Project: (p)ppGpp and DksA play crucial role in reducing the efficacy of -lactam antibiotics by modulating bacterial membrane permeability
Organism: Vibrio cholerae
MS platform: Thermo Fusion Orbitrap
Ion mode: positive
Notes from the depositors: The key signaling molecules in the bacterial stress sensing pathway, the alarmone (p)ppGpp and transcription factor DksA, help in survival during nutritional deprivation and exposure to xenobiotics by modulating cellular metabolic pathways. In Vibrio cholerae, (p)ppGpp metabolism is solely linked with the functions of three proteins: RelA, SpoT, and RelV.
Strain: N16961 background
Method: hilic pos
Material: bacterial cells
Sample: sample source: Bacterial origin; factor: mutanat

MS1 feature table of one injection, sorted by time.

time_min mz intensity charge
5.17 336.6906 3.5e4 -
5.17 472.3495 3.4e4 -
5.17 144.1020 2.8e4 -
5.17 219.1340 2.7e4 -
5.17 246.7840 1.7e4 -
5.17 299.9027 1.2e4 -
5.17 509.2357 1.0e4 -
5.17 353.1474 9.7e3 -
5.17 361.2086 9.6e3 2
5.17 134.1176 8.9e3 -
5.17 819.7112 7.7e3 -
5.17 558.4886 7.6e3 -
5.17 616.4472 7.5e3 -
5.17 604.4680 5.9e3 -
5.17 548.5066 5.3e3 -
5.17 70.0653 4.8e3 -
5.17 99.0806 4.7e3 -
5.20 260.1605 6.1e4 -
5.20 479.1873 5.9e4 -
5.20 159.1128 5.3e4 -
5.20 176.1394 4.1e4 -
5.20 141.1023 3.2e4 -
5.20 517.1432 2.7e4 -
5.20 246.1449 2.6e4 -
5.20 394.6493 2.4e4 -
5.20 334.6934 2.3e4 -
5.20 226.1914 1.6e4 -
5.20 402.2348 1.6e4 -
5.20 301.9002 8.9e3 -
5.20 602.4704 7.5e3 -
5.20 166.0533 7.3e3 -
5.20 248.7815 7.3e3 -
5.20 838.6439 7.1e3 -
5.20 205.1183 6.9e3 -
5.20 587.3402 6.4e3 -
5.20 102.0550 5.8e3 -
5.20 482.4051 5.4e3 -
5.20 280.1625 5.3e3 -
5.20 357.2402 5.1e3 -
5.23 102.0373 7.1e4 -
5.23 241.2037 5.2e4 -
5.23 156.0422 4.0e4 -
5.23 104.0530 3.4e4 -
5.23 113.1074 2.6e4 -
5.23 244.7870 1.7e4 -
5.23 412.6207 1.6e4 -
5.23 322.7140 1.5e4 -
5.23 392.6521 1.5e4 -
5.23 264.7555 1.4e4 -
5.23 225.9701 1.4e4 -
5.23 313.1143 1.4e4 -
5.23 466.5848 8.0e3 -
5.23 209.9961 7.7e3 -
5.23 634.4184 7.0e3 -
5.23 289.7773 6.7e3 -
5.23 192.1747 6.4e3 -
5.23 779.8496 6.4e3 -
5.23 118.0322 6.2e3 -
5.23 146.0271 5.2e3 -
5.23 474.5739 4.7e3 -
5.26 320.7167 2.8e4 -
5.26 298.1164 1.6e4 -
5.26 120.0479 1.4e4 -
5.26 117.1387 1.3e4 -
5.26 408.6261 1.2e4 -
5.26 488.5506 1.1e4 -
5.26 283.9288 1.1e4 -
5.26 453.3435 1.0e4 -
5.26 156.9840 8.8e3 -
5.26 340.6855 8.3e3 -
5.26 170.1288 8.0e3 -
5.26 290.1711 7.1e3 -
5.26 151.0578 7.0e3 -
5.26 334.3034 6.5e3 -
5.26 351.0702 5.8e3 -
5.26 306.1660 5.6e3 -
5.29 262.7580 2.9e4 -
5.29 486.5532 1.4e4 -
5.29 674.3720 1.2e4 -
5.29 544.5118 1.2e4 -
5.29 454.6051 1.1e4 -
5.29 443.7661 1.1e4 -
5.29 380.7668 1.1e4 -
5.29 364.7929 1.0e4 -
5.29 303.1487 7.4e3 -
5.29 382.7642 7.3e3 -
5.29 456.6967 7.2e3 -
5.29 454.6993 7.1e3 -
5.29 203.0855 6.4e3 -
5.29 188.1281 5.8e3 -
5.29 836.6463 5.0e3 -
5.29 696.3715 5.0e3 -
5.29 282.2792 4.9e3 -
5.32 162.0761 2.0e4 -
5.32 615.3462 1.7e4 -
5.32 207.0798 1.6e4 -
5.32 484.5559 1.5e4 -
5.32 618.3246 1.0e4 -
5.32 158.1176 1.0e4 -
5.32 354.2851 9.8e3 -
5.32 560.4858 8.7e3 -
5.32 189.8900 7.8e3 -
5.32 414.6180 7.7e3 -
5.32 224.7932 6.6e3 -
5.32 178.9718 6.6e3 -
5.32 843.5987 5.7e3 -
5.32 298.7258 5.0e3 -
5.32 446.5909 4.8e3 -
5.35 114.8928 6.5e4 -
5.35 260.7609 2.9e4 -
5.35 338.6880 2.6e4 -
5.35 558.3135 2.1e4 -
5.35 318.7196 1.9e4 -
5.35 542.5145 1.3e4 -
5.35 188.8253 1.2e4 -
5.35 378.6753 1.0e4 -
5.35 620.4418 9.3e3 -
5.35 162.1125 9.1e3 -
5.35 398.6441 8.6e3 -
5.35 134.0813 7.7e3 -
5.35 588.5878 7.7e3 -
5.35 440.7228 7.4e3 -
5.35 109.0761 6.0e3 -
5.35 372.6584 5.9e3 -
5.35 213.8473 5.7e3 -
5.35 292.8577 5.7e3 -
5.35 678.4005 5.5e3 -
5.35 127.1231 5.1e3 -
5.35 438.7255 4.7e3 -
5.38 173.1285 3.8e4 -
5.38 208.1444 2.7e4 -
5.38 186.8283 1.7e4 -
5.38 662.3180 1.1e4 -
5.38 528.5378 9.9e3 -
5.38 357.2132 9.0e3 -
5.38 730.1669 8.2e3 -
5.38 502.2873 7.6e3 -
5.38 170.8544 7.4e3 -
5.38 562.4833 7.3e3 -
5.38 139.1482 6.2e3 -
5.38 590.5852 5.2e3 -
5.38 247.1111 5.0e3 -
5.38 198.0074 4.8e3 -
5.41 189.1234 3.1e4 -
5.41 288.1377 1.5e4 -
5.41 406.1111 1.2e4 -
5.41 333.1770 1.1e4 -
5.41 431.2501 9.2e3 -
5.41 363.7097 6.7e3 -
5.44 135.1016 6.1e4 -
5.44 165.0509 5.9e4 -
5.44 239.1060 5.9e4 -
5.44 306.9956 5.3e4 -
5.44 396.9022 4.6e4 -
5.44 269.0397 4.0e4 -
5.44 886.5244 3.8e4 1
5.44 517.1432 2.9e4 -
5.44 199.1805 2.9e4 -
5.44 380.9282 2.7e4 -
5.44 364.1368 2.6e4 -
5.44 277.0619 2.6e4 -
5.44 269.1608 2.4e4 -
5.44 470.8347 2.3e4 -
5.44 398.8997 2.3e4 -
5.44 472.8321 2.0e4 -
5.44 454.8608 1.8e4 -
5.44 456.8580 1.7e4 -
5.44 246.1449 1.6e4 -
5.44 138.0550 1.6e4 -
5.44 569.0205 1.6e4 -
5.44 606.9762 1.5e4 -
5.44 530.7906 1.5e4 -
5.44 148.0605 1.3e4 -
5.44 173.0210 1.3e4 -
5.44 546.7647 1.3e4 -
5.44 317.1820 1.3e4 -
5.44 287.0118 1.2e4 -
5.44 544.7673 1.2e4 -
5.44 604.7233 1.1e4 -
5.44 279.1340 1.1e4 -
5.44 382.9256 1.0e4 -
5.44 480.1906 1.0e4 -
5.44 438.8870 8.7e3 -
5.44 622.6944 8.6e3 -
5.44 315.0179 7.9e3 -
5.44 532.7882 7.9e3 -
5.44 157.1336 7.6e3 -
5.44 620.6972 7.4e3 -
5.44 591.0022 7.3e3 -
5.44 514.8168 6.8e3 -
5.44 588.7492 6.6e3 -
5.44 543.3138 6.6e3 -
5.44 318.2025 6.1e3 -
5.44 188.1645 5.7e3 -
5.44 291.0217 5.5e3 -
5.44 409.2717 5.2e3 -
5.44 99.1169 5.1e3 -
5.44 178.1227 4.8e3 -
5.46 185.1649 6.9e4 -
5.46 198.0873 5.4e4 -
5.46 148.0969 2.3e4 -
5.46 384.1532 2.3e4 -
5.46 155.0816 1.6e4 -
5.46 347.1927 1.3e4 -
5.46 198.0761 9.7e3 -
5.46 602.7259 8.2e3 -
5.46 178.0355 6.1e3 -
5.46 364.9542 6.1e3 -
5.49 193.9980 4.6e4 -
5.49 286.1762 3.7e4 1
5.49 178.0241 1.4e4 -
5.49 428.1319 1.2e4 -
5.49 339.1318 1.2e4 -
5.49 127.0979 1.1e4 -
5.49 228.0867 1.1e4 -
5.49 326.2076 9.7e3 -
5.49 119.0162 9.7e3 -
5.49 232.0007 9.0e3 -
5.49 195.9961 8.0e3 -
5.49 154.0050 8.0e3 -
5.49 279.0389 7.8e3 -
5.49 283.1653 7.6e3 -
5.49 487.2188 6.9e3 -
5.49 418.2298 6.6e3 -
5.49 430.2437 5.1e3 -
5.49 758.2222 4.9e3 -
5.52 165.0546 6.4e4 -
5.52 136.0758 5.2e4 -
5.52 688.1563 4.1e4 1
5.52 202.1438 2.0e4 -
5.52 417.2346 1.8e4 -
5.52 148.0394 1.8e4 -
5.52 257.9930 1.8e4 -
5.52 203.0218 1.3e4 -
5.52 572.3291 1.2e4 -
5.52 331.9257 1.2e4 -
5.52 123.0441 1.1e4 -
5.52 593.3659 1.1e4 -
5.52 315.9516 9.6e3 -
5.52 242.0190 9.3e3 -
5.52 119.0492 8.6e3 -
5.52 150.0550 8.4e3 -
5.52 726.1123 8.2e3 -
5.52 185.9952 7.9e3 -
5.52 147.0441 7.7e3 -
5.52 223.1190 7.2e3 -
5.52 245.1245 7.0e3 -
5.52 256.9825 5.5e3 -
5.52 151.0965 5.4e3 -
5.52 219.0266 4.6e3 -
5.55 244.1656 6.2e4 -
5.55 199.1077 1.6e4 -
5.55 268.1656 1.2e4 -
5.55 345.2629 1.2e4 -
5.55 504.2659 7.4e3 -
5.55 165.0658 6.9e3 -
5.55 267.9124 6.2e3 -
5.55 278.1963 6.2e3 -
5.58 205.1183 2.3e4 -
5.58 665.3171 1.4e4 -
5.58 584.9332 1.4e4 -
5.58 220.1543 1.1e4 -
5.58 265.9149 1.0e4 -
5.58 246.0973 1.0e4 -
5.58 117.0677 9.6e3 -
5.58 199.0390 9.5e3 -
5.58 154.0265 9.0e3 -
5.58 343.1978 8.3e3 -
5.58 694.4134 7.4e3 -
5.58 680.6534 7.0e3 -
5.58 566.9226 6.8e3 -
5.58 461.2607 6.4e3 -
5.58 301.8917 6.1e3 -
5.58 264.2534 6.1e3 -
5.58 839.2887 5.3e3 -
5.58 359.2291 5.0e3 -
5.61 99.0918 5.0e4 -
5.61 191.9824 4.6e4 -
5.61 176.0084 2.3e4 -
5.61 362.1212 2.1e4 -
5.61 214.0386 1.8e4 -
5.61 158.1176 1.5e4 -
5.61 686.4084 1.4e4 1
5.61 518.2822 1.2e4 -
5.61 98.9843 1.1e4 -
5.61 422.1091 1.1e4 -
5.61 286.0170 9.6e3 -
5.61 213.2074 9.4e3 -
5.61 447.2448 9.4e3 -
5.61 280.0967 8.7e3 -
5.61 130.0863 7.9e3 -
5.61 284.0531 7.5e3 -
5.61 227.1754 7.2e3 -
5.61 606.7208 6.1e3 -
5.61 427.3783 4.7e3 -
5.64 329.1642 3.0e4 -
5.64 188.1757 2.3e4 -
5.64 203.1390 2.3e4 -
5.64 244.1808 2.2e4 -
5.64 204.1594 1.9e4 -
5.64 98.9755 1.5e4 -
5.64 142.0863 1.3e4 -
5.64 316.1868 1.1e4 -
5.64 175.1572 7.7e3 -
5.64 485.1701 7.5e3 -
5.64 193.9805 7.4e3 -
5.64 340.2596 7.1e3 -
5.64 481.1682 6.8e3 -
5.64 525.1945 4.7e3 -
5.67 165.0509 6.4e4 1
5.67 142.0350 1.8e4 -
5.67 206.0482 1.6e4 -
5.67 180.9784 1.4e4 -
5.67 124.0244 1.2e4 -
5.67 255.1452 9.6e3 -
5.67 272.1605 8.7e3 -
5.67 127.0503 7.4e3 -
5.67 220.9015 7.2e3 -
5.67 458.3087 6.7e3 -
5.67 220.9414 5.7e3 -
5.67 329.1725 5.4e3 -
5.67 251.2046 5.2e3 -
5.67 292.8863 5.0e3 -
5.70 200.0230 5.8e4 -
5.70 158.0125 5.7e4 -
5.70 215.2230 5.4e4 1
5.70 86.0966 3.7e4 -
5.70 196.9524 3.2e4 -
5.70 158.0925 3.1e4 -
5.70 114.8939 3.0e4 -
5.70 294.9294 2.5e4 -
5.70 253.2023 1.8e4 -
5.70 122.9246 1.5e4 -
5.70 166.1339 1.4e4 -
5.70 474.2562 1.2e4 -
5.70 100.0758 9.4e3 -
5.70 431.2501 8.9e3 -
5.70 175.1077 8.3e3 -
5.70 483.2086 7.6e3 -
5.70 199.1917 7.4e3 -
5.70 310.2601 7.1e3 -
5.70 488.2715 6.7e3 -
5.70 112.9785 6.5e3 -
5.70 282.2792 6.0e3 -
5.70 448.8765 5.8e3 -
5.70 156.1496 5.7e3 -
5.70 316.9204 5.7e3 -
5.70 143.9948 5.3e3 -
5.70 129.1387 4.7e3 -
5.70 246.8405 4.6e3 -
5.73 263.0696 3.5e4 -
5.73 382.2215 2.6e4 -
5.73 449.2066 1.5e4 -
5.73 388.9206 1.4e4 -
5.73 227.2230 9.6e3 -
5.73 242.7948 7.7e3 -
5.73 270.8849 7.5e3 -
5.73 538.7832 7.5e3 -
5.73 338.9816 7.2e3 -
5.73 462.8531 6.8e3 -
5.73 302.7507 6.4e3 -
5.73 316.9861 6.2e3 -
5.73 136.1050 6.0e3 -
5.73 226.8208 5.9e3 -
5.73 347.7358 5.6e3 -
5.73 284.2948 5.4e3 -
5.73 295.1289 5.4e3 -
5.73 202.9693 5.3e3 -
5.73 187.1264 5.1e3 -
5.76 631.3299 1.3e4 -
5.76 236.9153 1.2e4 -
5.76 476.1876 1.1e4 -
5.76 464.8505 1.0e4 -
5.76 278.9555 9.6e3 -
5.76 200.0917 9.6e3 -
5.76 278.9518 9.5e3 -
5.76 516.2777 8.6e3 -
5.76 222.7961 7.2e3 -
5.76 137.9436 6.1e3 -
5.76 188.1281 6.1e3 -
5.76 199.2056 6.0e3 -
5.76 264.1806 5.9e3 -
5.76 374.9440 5.6e3 -
5.76 289.2374 5.5e3 -
5.76 177.0870 5.5e3 -
5.76 522.8089 5.3e3 -
5.76 356.1927 5.2e3 -
5.76 604.4678 5.1e3 -
5.76 158.9965 4.8e3 -
5.76 616.4474 4.8e3 -
5.76 562.4831 4.7e3 -
5.79 199.0012 7.2e4 -
5.79 274.2741 2.4e4 -
5.79 200.9966 2.3e4 -
5.79 96.9219 1.7e4 -
5.79 729.4505 1.6e4 -
5.79 299.0140 1.5e4 -
5.79 229.1547 1.4e4 -
5.79 372.9466 1.0e4 -
5.79 378.1694 7.9e3 -
